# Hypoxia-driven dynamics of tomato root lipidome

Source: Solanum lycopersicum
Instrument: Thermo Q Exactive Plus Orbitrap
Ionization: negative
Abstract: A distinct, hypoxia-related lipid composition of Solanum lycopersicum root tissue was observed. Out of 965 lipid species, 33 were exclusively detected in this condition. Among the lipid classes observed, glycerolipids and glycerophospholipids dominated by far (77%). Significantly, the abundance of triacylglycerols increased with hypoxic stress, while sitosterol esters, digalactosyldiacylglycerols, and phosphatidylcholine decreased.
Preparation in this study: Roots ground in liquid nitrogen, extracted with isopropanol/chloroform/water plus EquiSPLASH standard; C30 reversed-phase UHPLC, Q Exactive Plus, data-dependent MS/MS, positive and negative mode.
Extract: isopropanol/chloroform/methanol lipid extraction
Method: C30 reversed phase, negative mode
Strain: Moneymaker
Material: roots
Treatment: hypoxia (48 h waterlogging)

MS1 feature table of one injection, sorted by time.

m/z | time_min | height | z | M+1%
144.9805 | 2.53 | 6.3e4 | - | -
258.9081 | 2.53 | 6.1e4 | - | -
231.9314 | 2.56 | 5.0e5 | - | -
146.9376 | 2.56 | 2.1e5 | - | -
213.9182 | 2.56 | 1.8e5 | 1 | 17
146.9302 | 2.56 | 1.5e5 | - | -
174.9255 | 2.56 | 1.4e5 | - | -
132.8667 | 2.56 | 1.3e5 | - | -
116.8854 | 2.56 | 6.4e4 | - | -
496.2684 | 2.56 | 5.8e4 | - | -
187.9410 | 2.56 | 5.2e4 | - | -
257.9085 | 2.59 | 4.5e5 | - | -
101.9400 | 2.59 | 3.7e5 | - | -
225.8970 | 2.59 | 2.4e5 | - | -
190.9205 | 2.59 | 2.4e5 | - | -
215.8681 | 2.59 | 2.2e5 | - | -
101.9227 | 2.59 | 1.8e5 | - | -
217.8651 | 2.59 | 1.3e5 | - | -
187.9259 | 2.59 | 1.1e5 | - | -
144.9166 | 2.59 | 1.1e5 | - | -
205.8392 | 2.59 | 1.1e5 | - | -
384.1900 | 2.59 | 9.3e4 | - | -
227.8941 | 2.59 | 7.5e4 | - | -
116.9236 | 2.59 | 7.3e4 | - | -
102.9401 | 2.59 | 6.0e4 | - | -
578.3465 | 2.59 | 5.7e4 | - | -
232.9314 | 2.59 | 5.5e4 | - | -
239.9491 | 2.59 | 5.2e4 | - | -
128.9736 | 2.59 | 5.2e4 | - | -
191.9188 | 2.61 | 6.6e4 | - | -
269.2125 | 2.64 | 2.1e5 | 1 | 17
120.9213 | 2.64 | 5.4e4 | - | -
293.2124 | 2.67 | 2.8e5 | - | -
548.2999 | 2.67 | 6.9e4 | 1 | 35
147.9259 | 2.69 | 7.1e4 | - | -
353.2125 | 2.72 | 1.2e5 | 1 | 25
314.8607 | 2.72 | 8.2e4 | - | -
112.9885 | 2.77 | 8.3e4 | - | -
505.3022 | 2.77 | 8.1e4 | - | -
164.8944 | 2.77 | 6.0e4 | - | -
